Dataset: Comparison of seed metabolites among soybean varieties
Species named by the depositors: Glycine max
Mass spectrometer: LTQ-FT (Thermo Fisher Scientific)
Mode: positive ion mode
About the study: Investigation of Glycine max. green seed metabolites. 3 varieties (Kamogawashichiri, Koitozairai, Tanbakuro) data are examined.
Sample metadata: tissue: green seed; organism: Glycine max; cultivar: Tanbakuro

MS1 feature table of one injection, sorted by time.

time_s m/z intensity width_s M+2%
3042 378.016 2.7e3 65 -
3042 871.601 2.1e3 68 -
3042 1121.731 1.1e3 14 -
3042 304.640 1.1e3 51 -
3042 1139.525 9.2e2 73 -
3045 358.258 1.1e3 19 -
3048 617.515 1.8e3 48 -
3048 693.417 1.1e3 14 -
3050 376.019 2.4e3 27 -
3050 797.596 1.5e3 19 -
3050 872.535 1.1e3 43 -
3050 717.457 1.1e3 103 -
3050 1123.824 9.8e2 32 -
3050 378.007 8.9e2 30 -
3053 1118.817 2.8e3 199 -
3053 1132.567 1.1e3 136 -
3053 811.921 1.0e3 30 -
3053 1119.556 8.6e2 38 -
3056 718.530 2.8e3 125 -
3056 716.509 2.2e3 32 -
3056 1120.694 1.4e3 36 -
3056 117.589 1.0e3 82 -
3058 378.015 2.6e3 11 -
3058 376.019 2.6e3 27 -
3058 380.014 8.4e2 65 -
3058 686.455 8.1e2 27 -
3061 716.542 2.7e3 97 -
3061 309.998 1.7e3 70 -
3061 1124.598 1.6e3 68 -
3061 710.474 1.5e3 35 -
3061 1133.570 1.0e3 60 -
3061 1134.706 8.9e2 16 -
3064 551.856 8.6e2 13 -
3067 1102.791 2.2e3 172 -
3067 1134.795 1.1e3 52 -
3067 1118.855 9.6e2 27 -
3069 1140.704 1.9e3 87 -
3069 304.640 1.4e3 62 -
3069 709.445 1.4e3 105 -
3069 1125.648 1.3e3 30 -
